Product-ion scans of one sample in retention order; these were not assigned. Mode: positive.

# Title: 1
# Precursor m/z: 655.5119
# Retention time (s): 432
{207.081, 100}
{177.068, 79}
{623.486, 38}
{283.139, 38}
{624.489, 18}
{515.403, 16}
{208.084, 10}
{547.433, 10}
{485.392, 8}
{253.126, 8}
{453.365, 7}
{483.376, 7}
{178.070, 7}
{516.409, 7}
{163.051, 7}
{284.143, 5}
{548.433, 4}
{591.460, 4}
//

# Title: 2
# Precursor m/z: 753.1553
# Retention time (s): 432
{753.155, 100}
{633.307, 8}
{634.310, 5}
{573.285, 5}
{355.060, 4}
{357.057, 4}
{301.045, 4}
{751.536, 4}
{685.472, 3}
{300.049, 3}
{299.050, 3}
{356.064, 3}
{223.048, 3}
{281.040, 2}
{749.526, 2}
{686.489, 2}
{372.098, 2}
{574.284, 2}
//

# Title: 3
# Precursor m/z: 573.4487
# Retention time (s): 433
{205.103, 100}
{206.106, 11}
{535.269, 9}
{573.447, 8}
{571.443, 6}
{295.140, 4}
{251.148, 3}
{293.155, 3}
{570.420, 3}
//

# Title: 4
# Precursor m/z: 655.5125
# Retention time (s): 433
{207.082, 100}
{177.068, 86}
{283.139, 36}
{623.485, 33}
{515.404, 15}
{624.489, 15}
{208.085, 10}
{547.432, 10}
{485.394, 9}
{163.052, 8}
{178.071, 8}
{253.127, 6}
{453.366, 6}
{653.464, 5}
{483.380, 5}
{516.406, 4}
{486.396, 4}
{239.108, 4}
//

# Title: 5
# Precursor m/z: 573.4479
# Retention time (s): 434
{205.103, 100}
{571.447, 41}
{573.449, 33}
{535.269, 26}
{206.104, 14}
{293.152, 12}
{571.501, 11}
{105.042, 7}
{570.419, 6}
{147.094, 6}
{570.595, 5}
{570.464, 5}
{133.076, 5}
{149.110, 4}
{536.269, 4}
{109.073, 4}
{447.216, 4}
{507.277, 4}
//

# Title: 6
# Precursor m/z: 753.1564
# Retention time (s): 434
{753.156, 100}
{685.478, 14}
{686.477, 8}
{633.302, 6}
{751.546, 6}
{357.062, 5}
{225.028, 5}
{751.487, 5}
{299.050, 5}
{749.503, 4}
{191.087, 4}
{750.522, 4}
{355.059, 4}
{301.050, 4}
{237.096, 4}
{749.698, 3}
{751.423, 3}
{137.031, 3}
//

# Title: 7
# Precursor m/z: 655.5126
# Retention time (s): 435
{207.082, 100}
{177.069, 75}
{623.487, 38}
{283.140, 37}
{624.489, 18}
{515.403, 14}
{547.430, 11}
{208.084, 10}
{253.128, 9}
{485.392, 9}
{163.052, 8}
{483.376, 7}
{453.366, 7}
{655.504, 7}
{516.409, 7}
{284.141, 6}
{178.069, 6}
{653.474, 5}
//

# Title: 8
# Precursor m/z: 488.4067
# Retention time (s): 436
{221.125, 100}
{488.406, 67}
{109.074, 47}
{193.091, 21}
{414.367, 17}
{222.129, 16}
{132.020, 9}
{442.364, 8}
{190.140, 7}
{165.094, 6}
{148.088, 6}
{127.086, 6}
{137.073, 6}
{486.384, 5}
{105.042, 5}
{147.081, 5}
{415.365, 4}
{180.118, 4}
//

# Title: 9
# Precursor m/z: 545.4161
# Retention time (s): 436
{191.086, 100}
{545.415, 14}
{192.089, 11}
{543.443, 6}
{267.105, 5}
{543.468, 5}
{209.098, 4}
{223.116, 3}
{105.042, 2}
{109.074, 2}
//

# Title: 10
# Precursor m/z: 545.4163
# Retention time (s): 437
{191.085, 100}
{545.415, 13}
{192.089, 11}
{543.467, 6}
{543.427, 4}
{223.114, 4}
{267.109, 4}
{209.098, 3}
//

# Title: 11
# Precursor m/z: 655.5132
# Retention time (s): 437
{207.081, 100}
{655.505, 91}
{177.069, 75}
{653.456, 49}
{283.139, 43}
{623.488, 36}
{613.181, 35}
{615.179, 33}
{453.367, 23}
{576.307, 19}
{624.491, 18}
{577.318, 17}
{401.260, 17}
{515.399, 17}
{208.082, 17}
{652.508, 15}
{109.074, 15}
{614.186, 14}
//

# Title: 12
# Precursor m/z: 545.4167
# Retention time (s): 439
{191.085, 100}
{545.417, 18}
{192.088, 14}
{543.468, 7}
{267.107, 7}
{223.115, 4}
{105.042, 3}
{259.169, 3}
{123.092, 3}
{542.460, 2}
{119.058, 2}
//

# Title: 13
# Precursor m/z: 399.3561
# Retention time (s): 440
{109.037, 100}
{97.035, 59}
{399.355, 47}
{123.055, 16}
{381.344, 11}
{147.094, 8}
{110.040, 8}
{241.181, 8}
{133.078, 7}
{173.111, 7}
{109.073, 7}
{163.091, 6}
{159.095, 6}
{97.070, 5}
{149.110, 5}
{187.129, 5}
{95.057, 5}
{98.039, 5}
//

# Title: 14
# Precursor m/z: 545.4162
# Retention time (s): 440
{191.085, 100}
{545.419, 18}
{543.469, 12}
{192.089, 11}
{267.107, 6}
{105.043, 5}
{259.167, 4}
{223.113, 4}
{109.073, 3}
{542.439, 3}
{165.105, 3}
{209.099, 3}
{121.039, 3}
{260.170, 3}
{270.227, 2}
{81.038, 2}
//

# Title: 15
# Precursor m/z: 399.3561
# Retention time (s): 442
{109.037, 100}
{97.035, 56}
{399.355, 45}
{123.055, 17}
{381.345, 12}
{159.096, 8}
{109.073, 8}
{145.079, 7}
{149.109, 7}
{110.041, 7}
{163.090, 7}
{147.094, 6}
{95.056, 6}
{161.112, 6}
{119.060, 5}
{135.092, 5}
{255.198, 5}
{81.039, 5}
//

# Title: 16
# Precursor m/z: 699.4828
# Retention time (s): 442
{699.482, 100}
{613.444, 26}
{614.446, 13}
{311.284, 5}
{527.406, 4}
{697.514, 4}
{615.456, 2}
{177.068, 2}
{625.495, 2}
{696.749, 2}
{696.528, 2}
{207.085, 1}
{377.224, 1}
{697.747, 1}
{697.616, 1}
{105.042, 1}
{696.671, 1}
{697.401, 1}
//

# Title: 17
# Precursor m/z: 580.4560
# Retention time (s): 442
{256.104, 100}
{577.316, 46}
{196.079, 35}
{535.269, 35}
{210.059, 35}
{182.062, 33}
{578.321, 20}
{224.075, 16}
{536.275, 15}
{257.107, 14}
{150.032, 12}
{228.107, 12}
{205.142, 11}
{168.045, 11}
{105.041, 10}
{123.090, 10}
{119.059, 9}
{121.076, 9}
//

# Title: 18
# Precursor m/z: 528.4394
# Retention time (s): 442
{496.413, 100}
{497.415, 36}
{525.446, 34}
{528.439, 24}
{105.042, 23}
{526.447, 18}
{250.129, 12}
{253.141, 11}
{178.103, 10}
{478.400, 9}
{165.069, 8}
{498.422, 7}
{95.055, 7}
{270.229, 6}
{450.408, 6}
{111.090, 6}
{454.363, 6}
{375.323, 5}
//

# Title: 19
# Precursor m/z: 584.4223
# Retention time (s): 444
{333.229, 100}
{165.106, 79}
{145.078, 73}
{256.105, 72}
{257.108, 59}
{157.079, 55}
{205.142, 52}
{210.059, 48}
{197.114, 42}
{151.088, 39}
{147.094, 37}
{133.075, 37}
{149.074, 37}
{199.131, 37}
{159.096, 36}
{121.075, 36}
{161.111, 36}
{581.466, 35}
//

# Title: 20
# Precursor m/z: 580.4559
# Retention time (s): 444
{256.104, 100}
{577.316, 52}
{210.059, 49}
{535.268, 45}
{578.318, 44}
{182.061, 35}
{196.078, 32}
{536.274, 24}
{168.044, 20}
{224.077, 14}
{153.106, 12}
{257.108, 12}
{171.097, 11}
{121.074, 11}
{145.076, 10}
{150.032, 9}
{147.094, 9}
{205.142, 9}
//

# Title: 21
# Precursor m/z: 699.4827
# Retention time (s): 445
{699.482, 100}
{613.445, 27}
{614.448, 12}
{527.403, 3}
{615.448, 2}
{528.411, 1}
{697.541, 1}
{697.503, 1}
{311.286, 1}
{696.521, 1}
{237.064, 1}
{207.080, 1}
{444.302, 1}
{377.223, 1}
//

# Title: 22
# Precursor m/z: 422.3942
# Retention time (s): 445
{422.394, 100}
{126.066, 68}
{338.333, 18}
{340.294, 18}
{292.289, 8}
{127.069, 6}
{339.336, 5}
{310.299, 5}
{109.037, 4}
{114.101, 3}
{135.090, 2}
{97.034, 2}
{341.298, 2}
{149.109, 2}
{116.025, 2}
{95.054, 1}
//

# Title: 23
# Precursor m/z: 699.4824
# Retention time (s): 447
{699.482, 100}
{613.444, 28}
{614.448, 12}
{527.403, 4}
{615.453, 2}
{528.407, 2}
{444.305, 1}
{311.286, 1}
{697.521, 1}
{237.063, 1}
{462.315, 1}
//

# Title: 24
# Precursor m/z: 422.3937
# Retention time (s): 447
{422.394, 100}
{126.066, 65}
{338.334, 20}
{340.294, 17}
{127.070, 7}
{109.037, 6}
{339.336, 5}
{292.289, 5}
{97.034, 3}
{237.096, 3}
{149.110, 3}
{114.100, 3}
{93.040, 3}
{341.296, 2}
{96.049, 2}
{95.056, 2}
{107.056, 2}
{310.305, 2}
//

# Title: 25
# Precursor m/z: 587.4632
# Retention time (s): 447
{587.464, 100}
{333.230, 44}
{585.447, 20}
{585.481, 13}
{307.175, 12}
{334.236, 8}
{291.183, 7}
{165.106, 6}
{545.416, 5}
{307.138, 5}
{474.308, 5}
{145.078, 5}
{584.479, 4}
{197.113, 4}
{195.097, 4}
{123.090, 3}
{191.124, 3}
{109.074, 3}
//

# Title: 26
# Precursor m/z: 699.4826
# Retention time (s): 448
{699.482, 100}
{613.444, 28}
{614.447, 11}
{527.405, 4}
{615.449, 2}
{444.305, 2}
{528.408, 2}
{697.500, 1}
{311.285, 1}
{228.143, 1}
{462.312, 1}
{237.066, 1}
{177.068, 1}
{697.582, 1}
{265.164, 1}
{195.045, 1}
//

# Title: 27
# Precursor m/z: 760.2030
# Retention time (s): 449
{355.061, 100}
{299.051, 68}
{223.048, 52}
{356.062, 38}
{371.093, 35}
{359.021, 23}
{225.027, 23}
{284.998, 23}
{357.060, 19}
{281.039, 19}
{429.083, 19}
{300.051, 16}
{297.070, 14}
{301.049, 11}
{372.094, 10}
{224.049, 10}
{360.020, 7}
{430.085, 7}
//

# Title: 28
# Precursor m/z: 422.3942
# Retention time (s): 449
{422.393, 100}
{126.066, 72}
{338.333, 16}
{340.294, 16}
{292.291, 7}
{310.299, 5}
{114.101, 5}
{127.069, 4}
{97.035, 4}
{339.339, 3}
{109.038, 3}
{293.290, 2}
{114.065, 2}
{93.039, 2}
{107.058, 2}
{109.070, 2}
{123.056, 2}
{133.075, 2}
//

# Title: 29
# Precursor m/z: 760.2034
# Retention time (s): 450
{355.062, 100}
{299.051, 63}
{223.048, 57}
{356.063, 33}
{371.093, 28}
{284.998, 23}
{359.020, 22}
{357.059, 21}
{429.083, 21}
{300.051, 20}
{225.027, 20}
{281.038, 17}
{297.070, 14}
{224.048, 13}
{372.095, 13}
{373.085, 10}
{430.085, 9}
{301.049, 9}
//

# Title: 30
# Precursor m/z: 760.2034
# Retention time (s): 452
{355.062, 100}
{299.051, 67}
{223.047, 59}
{371.094, 35}
{356.062, 34}
{284.998, 24}
{225.028, 23}
{359.020, 21}
{281.040, 21}
{357.060, 20}
{429.082, 19}
{300.051, 16}
{297.071, 14}
{301.048, 12}
{224.048, 11}
{372.095, 11}
{266.986, 7}
{373.086, 7}
//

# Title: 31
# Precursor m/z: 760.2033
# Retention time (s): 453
{355.062, 100}
{299.051, 66}
{223.048, 58}
{356.062, 35}
{371.093, 27}
{225.027, 25}
{284.998, 23}
{357.060, 20}
{359.021, 20}
{300.051, 20}
{281.040, 16}
{429.084, 16}
{224.049, 12}
{372.095, 12}
{297.072, 12}
{301.049, 10}
{360.021, 8}
{266.987, 8}
//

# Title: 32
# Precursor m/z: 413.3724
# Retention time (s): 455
{109.037, 100}
{97.035, 60}
{413.372, 55}
{123.055, 14}
{395.358, 13}
{110.040, 12}
{159.095, 10}
{411.354, 10}
{95.056, 10}
{135.094, 9}
{119.060, 7}
{163.091, 7}
{161.111, 7}
{79.021, 6}
{147.094, 6}
{199.130, 6}
{215.163, 5}
{107.059, 5}
//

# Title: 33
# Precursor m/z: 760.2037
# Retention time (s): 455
{355.062, 100}
{299.051, 64}
{223.048, 53}
{356.062, 41}
{371.093, 26}
{225.027, 23}
{284.997, 21}
{357.060, 19}
{281.039, 18}
{429.084, 16}
{359.021, 15}
{300.051, 12}
{224.048, 12}
{297.071, 11}
{372.094, 10}
{301.050, 10}
{266.987, 8}
{373.087, 7}
//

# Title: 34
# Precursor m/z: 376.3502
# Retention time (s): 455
{376.351, 100}
{166.103, 4}
{292.291, 2}
{96.051, 2}
{179.111, 2}
{95.056, 1}
{84.050, 1}
{135.093, 1}
{293.291, 1}
{374.335, 1}
{97.035, 1}
//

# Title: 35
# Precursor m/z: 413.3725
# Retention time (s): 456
{109.037, 100}
{97.035, 71}
{413.371, 51}
{123.055, 20}
{395.357, 10}
{95.056, 10}
{185.113, 9}
{159.095, 8}
{121.074, 7}
{98.039, 7}
{105.041, 7}
{149.111, 7}
{81.038, 6}
{191.123, 6}
{411.359, 6}
{187.130, 6}
{147.095, 6}
{161.113, 6}
//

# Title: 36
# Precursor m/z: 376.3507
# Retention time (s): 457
{376.350, 100}
{166.102, 3}
{179.111, 3}
{292.285, 1}
{96.052, 1}
{97.035, 1}
{293.290, 1}
{294.304, 1}
{96.027, 1}
{374.262, 1}
{107.057, 1}
{184.113, 1}
{374.334, 1}
{84.050, 1}
{121.074, 1}
{93.038, 1}
{109.074, 1}
{98.038, 1}
//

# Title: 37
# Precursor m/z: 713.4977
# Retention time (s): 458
{713.498, 100}
{627.461, 28}
{398.276, 22}
{674.489, 12}
{400.274, 8}
{628.463, 8}
{399.281, 8}
{675.492, 5}
{676.486, 5}
{541.424, 3}
{677.499, 3}
{401.274, 3}
{434.255, 3}
{629.467, 2}
{711.539, 2}
{710.748, 1}
{711.758, 1}
{362.296, 1}
//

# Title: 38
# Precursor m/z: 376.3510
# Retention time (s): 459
{376.351, 100}
{294.307, 3}
{179.110, 3}
{292.288, 2}
{97.037, 2}
{166.104, 1}
{95.055, 1}
{81.038, 1}
{96.052, 1}
{374.280, 1}
{109.073, 1}
{79.023, 1}
{295.305, 1}
{70.031, 1}
{121.075, 1}
{93.039, 1}
{96.025, 1}
{91.027, 1}
//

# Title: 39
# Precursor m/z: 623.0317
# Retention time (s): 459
{623.032, 100}
{540.004, 86}
{477.986, 41}
{558.016, 31}
{475.990, 20}
{393.964, 19}
{455.984, 17}
{413.971, 15}
{415.968, 13}
{331.945, 11}
{351.952, 10}
{541.005, 9}
{289.932, 9}
{457.982, 6}
{287.936, 6}
{291.928, 5}
{478.987, 5}
{395.959, 5}
//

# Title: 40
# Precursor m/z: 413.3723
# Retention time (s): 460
{109.037, 100}
{97.036, 71}
{413.374, 51}
{123.053, 21}
{149.109, 14}
{395.361, 11}
{147.093, 10}
{109.074, 9}
{163.091, 8}
{173.114, 8}
{119.059, 8}
{124.055, 7}
{98.040, 7}
{95.056, 7}
{105.042, 7}
{161.109, 7}
{163.130, 7}
{209.061, 6}
//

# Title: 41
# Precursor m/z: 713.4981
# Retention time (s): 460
{713.498, 100}
{627.458, 23}
{628.461, 12}
{398.273, 7}
{674.485, 3}
{541.417, 3}
{711.534, 2}
{399.278, 2}
{400.273, 2}
{629.463, 2}
{675.491, 2}
{710.538, 2}
{434.253, 1}
{676.485, 1}
{710.749, 1}
{655.603, 1}
{677.491, 1}
{542.420, 1}
//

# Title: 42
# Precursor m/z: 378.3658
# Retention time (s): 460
{378.365, 100}
{376.351, 67}
{292.290, 2}
{294.304, 2}
{179.111, 2}
//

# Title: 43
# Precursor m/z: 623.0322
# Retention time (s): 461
{623.032, 100}
{540.004, 94}
{477.986, 35}
{558.015, 29}
{475.990, 23}
{455.984, 19}
{393.964, 19}
{331.945, 12}
{413.969, 12}
{541.008, 12}
{415.966, 11}
{457.979, 8}
{351.953, 7}
{289.931, 6}
{395.959, 5}
{353.946, 5}
{478.982, 5}
{290.917, 4}
//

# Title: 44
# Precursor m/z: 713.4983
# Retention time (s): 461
{713.499, 100}
{627.460, 20}
{628.463, 10}
{541.423, 3}
{629.465, 2}
{711.535, 2}
{398.275, 2}
{710.758, 2}
{710.526, 1}
{711.772, 1}
{267.104, 1}
{711.449, 1}
{587.459, 1}
{542.423, 1}
{434.253, 1}
{710.615, 1}
{400.272, 1}
{205.103, 1}
//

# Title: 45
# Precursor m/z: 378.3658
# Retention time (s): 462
{378.366, 100}
{376.351, 29}
{294.302, 3}
{96.051, 1}
{295.311, 1}
{166.099, 1}
{81.037, 1}
{179.110, 1}
{333.163, 1}
{376.286, 1}
//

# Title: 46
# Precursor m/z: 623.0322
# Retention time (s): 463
{623.032, 100}
{540.004, 97}
{477.985, 38}
{558.016, 34}
{475.990, 25}
{393.963, 22}
{455.984, 21}
{415.966, 15}
{413.971, 14}
{331.945, 12}
{541.005, 10}
{351.952, 9}
{289.932, 7}
{291.928, 6}
{457.978, 6}
{353.948, 5}
{287.937, 5}
{290.917, 5}
//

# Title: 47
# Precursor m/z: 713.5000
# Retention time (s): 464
{713.501, 100}
{711.548, 18}
{627.457, 17}
{710.751, 12}
{710.509, 8}
{587.472, 7}
{628.463, 7}
{655.592, 5}
{237.059, 5}
{207.079, 5}
{711.751, 5}
{383.207, 4}
{541.410, 3}
{711.133, 3}
{711.389, 3}
{253.096, 3}
{398.270, 3}
{380.205, 3}
//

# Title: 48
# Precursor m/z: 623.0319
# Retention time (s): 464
{623.031, 100}
{540.004, 92}
{477.985, 33}
{558.014, 29}
{393.964, 20}
{475.990, 18}
{455.983, 17}
{331.944, 11}
{413.974, 11}
{415.967, 10}
{541.006, 9}
{289.930, 7}
{351.951, 6}
{457.978, 6}
{269.922, 5}
{353.948, 4}
{125.966, 4}
{291.926, 4}
//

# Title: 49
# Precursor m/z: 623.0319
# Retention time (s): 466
{623.032, 100}
{540.004, 93}
{477.984, 34}
{558.017, 33}
{393.964, 23}
{475.990, 22}
{455.984, 19}
{415.969, 13}
{413.973, 12}
{331.945, 11}
{541.008, 10}
{351.952, 10}
{289.931, 7}
{457.979, 6}
{269.923, 6}
{333.942, 5}
{373.956, 4}
{125.965, 4}
//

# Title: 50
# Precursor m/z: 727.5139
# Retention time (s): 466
{727.513, 100}
{641.475, 23}
{642.477, 10}
{685.436, 7}
{555.439, 4}
{724.772, 4}
{686.443, 4}
{725.539, 4}
{643.486, 2}
{724.558, 2}
{663.494, 1}
{123.013, 1}
{587.473, 1}
{725.767, 1}
{687.450, 1}
{439.217, 1}
{561.441, 1}
{197.061, 1}
//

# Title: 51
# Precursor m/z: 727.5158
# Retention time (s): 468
{727.515, 100}
{641.475, 25}
{642.478, 9}
{685.437, 5}
{555.440, 3}
{686.451, 3}
{725.526, 3}
{724.770, 3}
{725.586, 2}
{725.778, 2}
{724.543, 2}
{663.498, 2}
{643.483, 1}
{556.440, 1}
{725.658, 1}
{438.216, 1}
{557.450, 1}
{109.073, 1}
//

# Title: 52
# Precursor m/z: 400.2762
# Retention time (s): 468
{400.275, 100}
{183.043, 4}
{398.323, 3}
{397.321, 2}
{311.276, 2}
//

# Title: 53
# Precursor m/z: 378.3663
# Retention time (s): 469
{378.366, 100}
{184.116, 13}
{166.103, 10}
{321.121, 6}
{193.063, 5}
{235.113, 5}
{153.093, 5}
//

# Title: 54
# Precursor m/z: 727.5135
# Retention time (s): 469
{727.514, 100}
{641.476, 21}
{642.480, 11}
{685.436, 4}
{643.484, 3}
{555.437, 3}
{724.769, 2}
{556.444, 2}
{725.544, 1}
{725.780, 1}
{686.438, 1}
{195.043, 1}
{197.062, 1}
{724.531, 1}
{663.498, 1}
{474.195, 1}
{641.400, 1}
{309.157, 1}
//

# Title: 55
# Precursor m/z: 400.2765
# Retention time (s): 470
{400.277, 100}
{398.276, 3}
{107.055, 3}
{267.114, 3}
{123.015, 3}
{206.098, 2}
{398.353, 2}
//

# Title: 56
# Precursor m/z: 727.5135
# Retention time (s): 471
{727.514, 100}
{641.476, 22}
{642.479, 8}
{643.481, 3}
{555.435, 2}
{685.440, 2}
{686.440, 1}
{556.438, 1}
{725.552, 1}
{237.065, 1}
{663.498, 1}
{724.775, 1}
{195.046, 1}
{398.278, 1}
{181.062, 1}
{438.226, 1}
//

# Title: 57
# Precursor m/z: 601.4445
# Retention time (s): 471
{601.444, 100}
{365.223, 51}
{347.212, 24}
{153.030, 23}
{195.155, 16}
{599.535, 12}
{366.223, 11}
{471.380, 10}
{348.216, 6}
{599.479, 6}
{389.257, 6}
{598.513, 5}
{277.199, 5}
{177.145, 5}
{121.076, 5}
{598.479, 4}
{599.293, 4}
{598.636, 3}
//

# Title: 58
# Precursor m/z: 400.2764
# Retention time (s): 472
{400.276, 100}
{398.254, 3}
//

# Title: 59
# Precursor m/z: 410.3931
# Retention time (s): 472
{310.300, 100}
{282.268, 51}
{264.255, 29}
{311.306, 21}
{283.269, 11}
{277.125, 8}
{221.097, 7}
{195.080, 7}
{237.093, 7}
{121.075, 6}
{254.272, 6}
{291.144, 6}
{293.121, 6}
{179.051, 6}
{193.067, 5}
{351.174, 5}
{209.057, 5}
{72.011, 4}
//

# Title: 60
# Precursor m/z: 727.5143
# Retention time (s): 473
{727.514, 100}
{641.477, 23}
{642.481, 11}
{685.437, 5}
{555.437, 3}
{643.485, 2}
{686.442, 1}
{556.445, 1}
{237.061, 1}
{724.775, 1}
{687.440, 1}
{725.515, 1}
{195.042, 1}
{724.559, 1}
//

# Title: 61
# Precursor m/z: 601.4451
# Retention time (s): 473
{601.444, 100}
{365.222, 53}
{153.029, 23}
{347.212, 19}
{599.531, 15}
{599.464, 14}
{195.157, 13}
{366.225, 11}
{181.063, 6}
{471.378, 6}
{177.142, 6}
{277.204, 5}
{348.214, 5}
{598.467, 5}
{389.263, 5}
{598.516, 5}
{133.078, 4}
{598.623, 4}
//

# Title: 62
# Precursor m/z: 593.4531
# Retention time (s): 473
{593.454, 100}
{591.491, 10}
{590.482, 9}
{591.569, 5}
{339.223, 5}
{590.565, 4}
{591.432, 4}
{145.080, 3}
{333.236, 3}
{195.155, 2}
{121.075, 2}
{269.117, 2}
{295.138, 2}
{171.094, 2}
{319.186, 2}
{590.416, 2}
{135.094, 2}
{310.292, 2}
//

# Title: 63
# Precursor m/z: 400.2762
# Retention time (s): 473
{400.276, 100}
{197.056, 3}
{237.092, 3}
{267.107, 2}
//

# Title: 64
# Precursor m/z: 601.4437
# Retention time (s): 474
{601.443, 100}
{365.221, 79}
{347.210, 30}
{153.030, 27}
{599.535, 17}
{195.156, 16}
{366.227, 12}
{598.473, 8}
{348.211, 7}
{471.376, 7}
{177.142, 7}
{599.294, 6}
{389.263, 6}
{123.017, 6}
{196.160, 5}
{277.201, 5}
{181.062, 4}
{209.063, 4}
//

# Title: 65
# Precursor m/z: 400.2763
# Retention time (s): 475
{400.277, 100}
{123.056, 4}
{137.034, 3}
//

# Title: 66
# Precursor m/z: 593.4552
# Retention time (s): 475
{593.455, 100}
{590.566, 10}
{591.477, 9}
{590.483, 9}
{591.568, 6}
{195.157, 5}
{334.239, 4}
{310.304, 3}
{209.061, 3}
{339.220, 3}
{276.983, 2}
{199.150, 2}
{195.082, 2}
{591.335, 2}
{145.076, 2}
{237.093, 2}
{209.119, 2}
{223.081, 2}
//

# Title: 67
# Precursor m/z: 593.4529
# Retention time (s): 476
{593.454, 100}
{591.477, 14}
{590.482, 13}
{590.561, 12}
{334.231, 5}
{591.569, 5}
{239.109, 4}
{109.072, 3}
{199.153, 3}
{590.433, 3}
{119.060, 3}
{233.097, 3}
{123.017, 2}
{307.139, 2}
{285.148, 2}
{310.301, 2}
{191.084, 2}
{209.060, 2}
//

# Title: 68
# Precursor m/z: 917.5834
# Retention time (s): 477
{917.584, 100}
{639.281, 68}
{885.555, 41}
{579.259, 33}
{640.289, 32}
{580.267, 22}
{886.556, 20}
{607.253, 17}
{552.268, 16}
{565.249, 16}
{608.253, 15}
{606.249, 9}
{503.246, 8}
{800.563, 7}
{553.274, 7}
{887.566, 7}
{521.254, 6}
{551.264, 6}
//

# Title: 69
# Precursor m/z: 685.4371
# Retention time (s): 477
{685.437, 100}
{683.534, 1}
//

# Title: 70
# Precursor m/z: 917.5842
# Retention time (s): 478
{917.583, 100}
{639.281, 81}
{885.555, 41}
{579.260, 36}
{640.284, 36}
{607.256, 32}
{886.559, 32}
{580.266, 21}
{565.245, 16}
{799.553, 13}
{552.271, 11}
{608.259, 11}
{606.256, 11}
{641.289, 8}
{887.557, 7}
{521.254, 6}
{553.276, 6}
{581.264, 6}
//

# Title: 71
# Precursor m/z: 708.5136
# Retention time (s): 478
{551.327, 100}
{607.391, 87}
{663.454, 73}
{495.264, 72}
{552.330, 56}
{664.459, 33}
{608.392, 30}
{496.266, 29}
{639.495, 21}
{439.202, 11}
{609.399, 9}
{706.535, 7}
{158.035, 7}
{705.531, 7}
{640.496, 7}
{665.456, 6}
{708.522, 6}
{440.207, 5}
//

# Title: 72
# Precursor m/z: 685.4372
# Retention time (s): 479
{685.437, 100}
{683.541, 1}
//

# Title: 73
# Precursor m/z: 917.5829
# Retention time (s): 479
{917.583, 100}
{639.280, 73}
{579.260, 47}
{885.559, 37}
{640.285, 32}
{607.252, 29}
{886.560, 23}
{580.263, 21}
{552.272, 15}
{565.245, 14}
{608.256, 12}
{799.555, 12}
{503.240, 8}
{606.245, 8}
{521.257, 8}
{887.566, 8}
{641.283, 5}
{581.262, 5}
//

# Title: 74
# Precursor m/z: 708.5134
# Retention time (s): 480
{551.327, 100}
{607.391, 95}
{495.263, 94}
{663.454, 77}
{608.393, 46}
{552.332, 44}
{664.459, 40}
{496.264, 30}
{439.201, 18}
{639.494, 15}
{640.502, 11}
{665.459, 11}
{553.331, 11}
{705.548, 7}
{609.394, 6}
{497.278, 6}
{398.279, 5}
{158.039, 4}
//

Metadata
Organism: Moorena bouillonii
Instrument: impact HD
Setting: Saipan
Shrimp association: shrimp
Latitude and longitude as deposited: 15.16 N, 145.70 E
Material: cyanobacterial biomass
Extract: dichloromethane-methanol (2:1)
Study: Moorena bouillonii extracts
Tags: Cyanobacterium, Moorena bouillonii
